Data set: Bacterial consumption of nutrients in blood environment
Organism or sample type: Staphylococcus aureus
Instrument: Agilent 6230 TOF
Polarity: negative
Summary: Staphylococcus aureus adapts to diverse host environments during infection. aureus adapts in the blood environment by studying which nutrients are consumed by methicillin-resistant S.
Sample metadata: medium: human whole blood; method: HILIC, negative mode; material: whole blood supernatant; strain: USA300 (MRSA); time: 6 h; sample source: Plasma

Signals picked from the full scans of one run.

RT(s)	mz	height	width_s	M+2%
415	1022.785	7.0e3	9	-
416	850.816	1.4e4	75	-
416	758.845	7.9e3	13	-
416	111.851	7.2e3	7	-
417	237.084	7.8e3	23	-
418	690.858	7.1e3	10	-
418	198.014	6.8e3	24	-
418	742.848	6.6e3	49	-
419	673.864	1.0e4	85	-
419	339.230	9.7e3	23	-
419	182.982	6.1e3	26	-
420	218.943	1.1e4	4	-
420	146.972	1.0e4	24	-
421	605.876	1.0e4	101	-
421	793.872	6.3e3	19	-
422	461.336	6.6e3	35	-
423	138.018	8.9e3	27	-
424	1028.768	1.4e4	74	-
424	945.828	7.0e3	14	-
425	884.803	9.4e3	62	-
425	826.823	6.9e3	15	-
425	674.859	6.8e3	93	-
427	782.829	1.6e4	103	-
428	218.937	1.3e4	33	-
428	1164.743	1.0e4	50	-
431	714.842	1.5e4	172	-
431	1096.755	1.2e4	66	-
431	638.860	1.0e4	56	-
433	680.841	1.0e4	83	-
433	934.776	9.2e3	88	-
433	1138.736	7.9e3	80	-
433	952.792	7.8e3	55	-
433	758.833	7.2e3	14	-
433	1023.756	6.4e3	55	-
434	706.845	1.2e4	64	-
434	994.766	8.9e3	77	-
434	1020.779	8.3e3	47	-
435	1130.741	7.7e3	74	-
435	538.884	7.3e3	110	-
436	960.780	1.7e4	86	-
